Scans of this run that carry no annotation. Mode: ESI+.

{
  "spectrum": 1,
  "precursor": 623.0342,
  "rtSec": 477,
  "mz_values": [269.9430,290.9253,311.9476,331.9524,333.9395,391.9725,393.9647,413.9797,415.9723,455.9823,475.9985,477.9854,540.0038,541.0098,558.0195,602.0104,623.0292],
  "intensity_values": [176,299,511,360,277,184,204,182,430,458,573,305,886,254,282,282,1000]
}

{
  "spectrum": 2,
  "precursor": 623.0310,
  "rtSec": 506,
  "mz_values": [331.9557,351.9590,393.9717,415.9700,475.9921,477.9853,540.0006,558.0120,623.0349],
  "intensity_values": [300,163,199,290,279,230,551,367,1000]
}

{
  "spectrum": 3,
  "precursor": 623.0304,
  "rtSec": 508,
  "mz_values": [287.9506,331.9586,349.9657,351.9579,352.9553,393.9647,413.9707,415.9775,455.9814,475.9916,477.9853,540.0053,540.0847,558.0161,623.0278],
  "intensity_values": [252,305,198,321,233,437,283,449,201,773,443,1000,286,346,402]
}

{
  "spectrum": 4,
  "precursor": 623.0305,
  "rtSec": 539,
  "mz_values": [250.9084,267.9424,268.9868,274.9245,331.9554,349.9610,351.9613,415.9622,540.0070,558.0145,623.0309],
  "intensity_values": [310,290,221,279,299,218,396,279,626,287,1000]
}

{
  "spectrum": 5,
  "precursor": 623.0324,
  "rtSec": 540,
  "mz_values": [331.9615,351.9585,393.9705,415.9821,455.9785,457.9818,475.9927,477.9885,540.0072,558.0165,623.0304],
  "intensity_values": [350,579,699,654,379,243,372,579,622,376,1000]
}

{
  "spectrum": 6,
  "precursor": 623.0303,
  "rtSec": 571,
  "mz_values": [204.9789,207.9620,227.9624,246.9191,310.9970,331.9514,333.9489,393.9723,413.9820,455.9842,475.9909,477.9930,540.0074,623.0326],
  "intensity_values": [306,182,174,303,204,228,201,356,244,225,491,249,1000,888]
}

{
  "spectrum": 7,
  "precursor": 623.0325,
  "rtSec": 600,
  "mz_values": [393.9709,394.9790,413.9763,415.9652,455.9871,457.9867,475.9944,477.9844,520.0208,540.0098,558.0243,623.0370],
  "intensity_values": [883,339,567,330,530,409,930,428,316,465,1000,935]
}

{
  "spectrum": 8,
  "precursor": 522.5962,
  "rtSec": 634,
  "mz_values": [506.5370,522.5958],
  "intensity_values": [45,1000]
}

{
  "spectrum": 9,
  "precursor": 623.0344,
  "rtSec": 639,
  "mz_values": [245.9374,247.9260,339.2911,351.9747,393.9708,395.9734,455.9826,475.9937,477.9957,496.0008,540.0085,558.0153,603.5473,619.5105,623.0347],
  "intensity_values": [208,362,237,208,267,397,314,478,317,211,285,391,234,305,1000]
}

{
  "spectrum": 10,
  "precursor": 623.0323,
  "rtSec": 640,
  "mz_values": [289.9416,331.9573,339.2882,391.9832,393.9728,395.9651,455.9890,475.9949,539.0576,540.0035,558.0083,603.5308,620.5162,623.0341],
  "intensity_values": [379,351,649,245,319,277,234,301,230,1000,259,230,294,557]
}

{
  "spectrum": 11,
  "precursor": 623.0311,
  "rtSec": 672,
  "mz_values": [109.1024,289.9384,331.9525,339.2917,340.2961,354.3753,393.9680,413.9809,455.9889,475.9920,477.9831,540.0002,558.0192,603.5371,604.5468,623.0348],
  "intensity_values": [376,376,343,405,438,216,346,219,297,836,343,758,718,392,252,1000]
}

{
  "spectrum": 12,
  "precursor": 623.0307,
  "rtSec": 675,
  "mz_values": [227.9864,269.9366,331.9616,339.2898,340.2915,393.9665,415.9713,455.9787,475.9932,477.9858,493.9970,540.0040,558.0154,603.5346,623.0333],
  "intensity_values": [434,434,340,1000,370,523,591,724,604,485,443,873,358,532,621]
}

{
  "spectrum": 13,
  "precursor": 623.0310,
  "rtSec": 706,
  "mz_values": [264.2728,274.9505,287.9455,329.9574,331.9580,393.9681,415.9675,455.9921,475.9868,477.9952,540.0013,620.3717,621.4005,623.0332],
  "intensity_values": [423,609,635,725,699,923,404,731,564,532,955,725,430,1000]
}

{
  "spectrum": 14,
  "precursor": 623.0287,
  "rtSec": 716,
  "mz_values": [146.1095,287.9579,329.9517,331.9449,393.9746,413.9747,475.9904,477.9919,540.0015,558.0159,620.3638,623.0259],
  "intensity_values": [350,372,378,405,456,872,766,350,983,700,511,1000]
}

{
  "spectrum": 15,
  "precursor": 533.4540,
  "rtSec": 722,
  "mz_values": [284.2949,533.4547],
  "intensity_values": [1000,553]
}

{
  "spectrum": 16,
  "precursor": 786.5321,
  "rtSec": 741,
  "mz_values": [123.0916,124.0872,125.0874,126.0786,203.1247,264.2735,495.2587,663.4513,664.4521],
  "intensity_values": [103,1000,140,31,41,53,43,34,40]
}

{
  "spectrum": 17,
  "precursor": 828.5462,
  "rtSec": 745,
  "mz_values": [107.0601,124.0861,148.0874,162.1046,163.0975,164.0786,164.1170,165.1136,166.0569,166.0977,167.1066,168.1117,169.1137,664.6154,665.6189,679.5356,680.5234,686.4330],
  "intensity_values": [29,147,33,28,32,36,66,359,26,1000,61,26,18,36,20,20,22,31]
}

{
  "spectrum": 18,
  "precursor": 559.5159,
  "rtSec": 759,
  "mz_values": [515.3138,559.5157],
  "intensity_values": [74,1000]
}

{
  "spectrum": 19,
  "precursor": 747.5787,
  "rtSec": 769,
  "mz_values": [313.2644,636.4462,653.3226,679.5358,693.3608,694.3698,709.3804,710.3826,711.3795,745.5593,747.5784],
  "intensity_values": [47,41,43,38,57,60,1000,307,93,51,101]
}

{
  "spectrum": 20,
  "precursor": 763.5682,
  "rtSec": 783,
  "mz_values": [119.0826,229.1400,233.1740,316.2145,332.2293,763.5709],
  "intensity_values": [51,56,48,48,78,1000]
}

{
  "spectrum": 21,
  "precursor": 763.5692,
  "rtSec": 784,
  "mz_values": [101.0715,117.0923,538.3343,763.5695],
  "intensity_values": [69,46,30,1000]
}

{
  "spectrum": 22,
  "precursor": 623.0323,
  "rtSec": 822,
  "mz_values": [204.9758,288.9338,311.9446,331.9576,413.9793,455.9940,475.9895,477.9872,540.0114,540.9998,558.0261,623.0339],
  "intensity_values": [233,179,194,212,225,287,458,427,483,261,171,1000]
}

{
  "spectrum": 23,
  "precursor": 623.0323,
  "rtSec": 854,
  "mz_values": [123.9969,245.9379,289.9422,311.9491,331.9562,351.9595,354.9381,393.9699,413.9702,415.9691,455.9830,475.9939,477.9865,496.0055,540.0043,541.0100,558.0164,623.0300],
  "intensity_values": [195,185,236,215,438,201,206,319,339,350,249,500,523,202,980,276,394,1000]
}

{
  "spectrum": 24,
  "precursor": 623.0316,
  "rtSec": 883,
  "mz_values": [247.9303,248.9214,267.9436,331.9568,334.9882,351.9600,353.9564,371.9600,393.9731,413.9790,415.9734,455.9871,457.9789,477.9918,540.0078,541.0109,558.0134,623.0279],
  "intensity_values": [268,494,290,334,220,523,299,248,466,578,299,622,450,760,547,308,527,1000]
}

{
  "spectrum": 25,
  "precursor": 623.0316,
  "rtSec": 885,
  "mz_values": [168.0040,204.9750,227.9268,289.9433,290.9274,331.9548,351.9587,393.9682,413.9743,432.6638,455.9886,457.9825,475.9914,477.9882,540.0054,542.0049,558.0154,623.0318],
  "intensity_values": [174,184,191,377,171,278,242,446,270,173,273,162,473,523,1000,174,307,682]
}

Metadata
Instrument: maXis
Study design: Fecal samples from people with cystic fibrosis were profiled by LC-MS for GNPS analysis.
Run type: standard
Data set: CF Fecal study
Tags: cystic fibrosis, fecal
Repository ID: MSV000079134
